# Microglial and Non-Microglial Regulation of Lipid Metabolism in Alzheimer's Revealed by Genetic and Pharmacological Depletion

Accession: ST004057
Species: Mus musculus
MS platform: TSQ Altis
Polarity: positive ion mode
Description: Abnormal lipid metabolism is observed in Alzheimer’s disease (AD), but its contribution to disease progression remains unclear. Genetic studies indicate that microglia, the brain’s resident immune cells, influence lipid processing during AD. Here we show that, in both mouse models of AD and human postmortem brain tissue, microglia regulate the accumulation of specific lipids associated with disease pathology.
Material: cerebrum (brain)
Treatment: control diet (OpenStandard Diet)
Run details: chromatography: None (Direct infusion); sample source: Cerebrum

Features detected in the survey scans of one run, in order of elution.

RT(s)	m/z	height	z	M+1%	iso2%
6	530.6	1.3e5	-	-	-
7	728.3	1.6e5	-	-	-
7	882.4	1.4e5	-	-	-
7	756.0	9.6e4	-	-	-
8	861.4	9.2e4	-	-	-
9	853.4	2.3e5	-	-	-
9	702.5	1.9e5	-	-	-
9	797.8	1.2e5	-	-	-
9	714.9	8.3e4	-	-	-
10	755.2	1.4e5	-	-	-
10	651.2	1.3e5	-	-	-
10	909.1	9.0e4	-	-	-
10	712.0	8.7e4	-	-	-
10	956.0	7.2e4	-	-	-
11	593.6	1.7e5	-	-	-
11	707.0	1.6e5	-	-	-
12	527.3	2.2e5	-	-	-
12	561.7	1.5e5	-	-	-
12	584.3	1.3e5	-	-	-
12	651.9	9.7e4	-	-	-
13	542.0	1.8e5	-	-	-
13	597.5	1.5e5	-	-	-
13	594.7	1.4e5	-	-	-
13	630.0	1.1e5	-	-	-
14	618.5	1.4e5	-	-	-
14	901.1	7.2e4	-	-	-
15	582.0	2.0e5	-	-	-
15	508.3	1.8e5	-	-	-
15	626.7	8.7e4	-	-	-
15	892.1	7.1e4	-	-	-
16	633.3	2.3e5	-	-	-
16	515.7	1.7e5	-	-	-
16	797.6	1.7e5	-	-	-
16	616.7	1.2e5	-	-	-
16	863.7	1.0e5	-	-	-
16	685.6	9.8e4	-	-	-
16	635.6	9.4e4	-	-	-
17	920.8	1.0e5	-	-	-
17	638.8	9.8e4	-	-	-
18	602.0	1.5e5	-	-	-
18	600.2	1.4e5	-	-	-
18	713.1	1.3e5	-	-	-
18	684.3	1.3e5	-	-	-
18	641.6	1.1e5	-	-	-
18	854.1	9.6e4	-	-	-
18	918.7	7.3e4	-	-	-
19	697.0	1.1e5	-	-	-
19	831.5	1.1e5	-	-	-
19	719.1	9.4e4	-	-	-
19	942.4	7.5e4	-	-	-
20	659.8	1.4e5	-	-	-
20	670.9	1.0e5	-	-	-
20	628.8	8.7e4	-	-	-
20	935.1	7.8e4	1	87	-
20	532.9	7.6e4	-	-	-
22	700.4	1.9e5	-	-	-
22	708.4	1.2e5	-	-	-
22	739.8	9.6e4	-	-	-
23	796.5	2.1e5	-	-	-
23	502.3	2.0e5	-	-	-
23	913.1	9.1e4	-	-	-
23	952.2	7.8e4	-	-	-
23	890.0	7.1e4	-	-	-
23	969.7	6.9e4	1	86	-
24	594.3	1.2e5	-	-	-
24	898.5	1.0e5	-	-	-
24	819.1	8.6e4	-	-	-
25	582.4	2.1e5	-	-	-
25	685.9	1.2e5	-	-	-
25	567.0	1.2e5	-	-	-
25	754.7	1.1e5	-	-	-
25	587.8	7.9e4	-	-	-
25	886.5	7.3e4	-	-	-
26	604.4	1.7e5	-	-	-
26	656.2	1.6e5	-	-	-
26	738.1	9.0e4	-	-	-
26	692.8	8.7e4	-	-	-
27	701.3	1.9e5	-	-	-
27	848.7	1.2e5	-	-	-
27	646.1	1.2e5	-	-	-
27	532.2	1.1e5	-	-	-
27	636.7	9.1e4	-	-	-
27	752.0	7.6e4	-	-	-
28	570.8	1.5e5	-	-	-
28	544.4	1.4e5	-	-	-
28	745.3	1.0e5	-	-	-
28	619.0	1.0e5	-	-	-
28	648.9	9.8e4	-	-	-
28	549.7	8.9e4	-	-	-
28	677.9	8.2e4	-	-	-
29	559.8	1.9e5	-	-	-
29	516.2	1.5e5	-	-	-
29	754.0	9.2e4	-	-	-
29	936.5	8.8e4	-	-	-
29	957.8	7.3e4	-	-	-
29	620.8	7.1e4	-	-	-
30	592.5	1.5e5	-	-	-
30	780.7	1.2e5	-	-	-
30	714.1	1.1e5	-	-	-
30	847.8	9.9e4	-	-	-
